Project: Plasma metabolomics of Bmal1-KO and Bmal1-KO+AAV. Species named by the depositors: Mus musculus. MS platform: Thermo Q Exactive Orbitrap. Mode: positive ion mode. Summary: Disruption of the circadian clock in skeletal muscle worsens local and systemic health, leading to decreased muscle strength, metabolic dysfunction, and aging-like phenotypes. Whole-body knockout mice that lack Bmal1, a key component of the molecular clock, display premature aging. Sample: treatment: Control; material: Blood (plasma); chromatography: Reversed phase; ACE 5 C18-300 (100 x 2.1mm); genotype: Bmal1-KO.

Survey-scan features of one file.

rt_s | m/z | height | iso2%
42 | 558.856 | 5.5e5 | -
42 | 818.777 | 4.5e5 | -
42 | 506.842 | 3.4e5 | -
42 | 574.830 | 2.9e5 | -
42 | 886.763 | 2.8e5 | -
42 | 642.816 | 2.3e5 | -
42 | 164.930 | 2.1e5 | -
42 | 588.806 | 1.8e5 | -
42 | 480.839 | 1.0e6 | -
42 | 548.827 | 8.9e5 | -
42 | 614.816 | 8.8e5 | -
42 | 682.804 | 7.7e5 | -
42 | 438.855 | 7.4e5 | -
42 | 616.813 | 5.8e5 | -
42 | 562.803 | 5.3e5 | -
42 | 384.844 | 5.2e5 | -
42 | 674.772 | 5.2e5 | -
42 | 302.880 | 4.7e5 | -
42 | 630.790 | 4.6e5 | -
42 | 672.774 | 4.4e5 | -
42 | 740.762 | 4.3e5 | -
42 | 742.758 | 4.2e5 | -
42 | 452.831 | 3.9e5 | -
42 | 564.800 | 3.8e5 | -
42 | 632.787 | 3.4e5 | -
42 | 690.746 | 3.2e5 | -
42 | 386.841 | 2.2e5 | -
42 | 520.818 | 2.1e5 | -
42 | 512.787 | 1.4e5 | -
43 | 470.811 | 1.1e6 | -
43 | 538.798 | 8.4e5 | -
43 | 536.800 | 7.8e5 | -
43 | 494.816 | 7.7e5 | -
43 | 496.813 | 6.2e5 | -
43 | 596.755 | 5.9e5 | -
43 | 606.785 | 5.8e5 | -
43 | 604.787 | 5.7e5 | -
43 | 554.772 | 5.1e5 | -
43 | 552.774 | 4.8e5 | -
43 | 664.742 | 4.1e5 | -
43 | 236.890 | 4.1e5 | -
43 | 620.761 | 3.9e5 | -
43 | 622.759 | 3.5e5 | -
43 | 177.060 | 3.3e5 | -
43 | 610.731 | 3.2e5 | -
43 | 722.702 | 3.2e5 | -
43 | 732.730 | 3.0e5 | -
43 | 680.717 | 3.0e5 | -
43 | 598.754 | 2.9e5 | -
43 | 316.857 | 2.8e5 | -
43 | 662.746 | 2.7e5 | -
43 | 688.751 | 2.7e5 | -
43 | 444.800 | 2.5e5 | -
43 | 414.848 | 2.4e5 | -
43 | 540.795 | 2.3e5 | -
43 | 556.769 | 2.0e5 | -
43 | 608.783 | 1.8e5 | -
43 | 510.790 | 1.6e5 | -
43 | 682.714 | 1.6e5 | -
43 | 570.746 | 1.6e5 | -
43 | 550.826 | 1.2e5 | -
43 | 468.813 | 1.1e6 | -
43 | 150.932 | 9.0e5 | -
43 | 528.769 | 6.9e5 | -
43 | 484.787 | 6.3e5 | -
43 | 486.785 | 6.2e5 | -
43 | 404.820 | 5.7e5 | -
43 | 526.771 | 5.3e5 | -
43 | 586.727 | 4.9e5 | -
43 | 594.758 | 3.8e5 | -
43 | 612.730 | 3.6e5 | -
43 | 530.766 | 3.3e5 | -
43 | 376.812 | 3.3e5 | -
43 | 442.803 | 3.3e5 | -
43 | 654.713 | 3.3e5 | -
43 | 472.808 | 3.2e5 | -
43 | 670.689 | 2.8e5 | -
43 | 278.874 | 2.7e5 | -
43 | 712.672 | 2.3e5 | -
43 | 738.676 | 2.3e5 | -
43 | 346.861 | 2.2e5 | -
43 | 252.865 | 2.2e5 | -
43 | 502.758 | 2.0e5 | -
43 | 155.079 | 1.9e5 | -
43 | 652.716 | 1.8e5 | -
43 | 614.728 | 1.8e5 | -
43 | 656.712 | 1.8e5 | -
43 | 500.761 | 1.7e5 | -
43 | 558.720 | 1.5e5 | -
43 | 628.705 | 1.4e5 | -
43 | 568.747 | 1.3e5 | -
43 | 292.851 | 1.1e6 | -
43 | 460.781 | 1.1e6 | -
43 | 476.756 | 8.2e5 | -
43 | 458.784 | 8.1e5 | -
43 | 544.743 | 5.1e5 | -
43 | 336.833 | 4.6e5 | -
43 | 374.815 | 4.6e5 | -
43 | 478.753 | 4.5e5 | -
43 | 602.701 | 4.4e5 | -
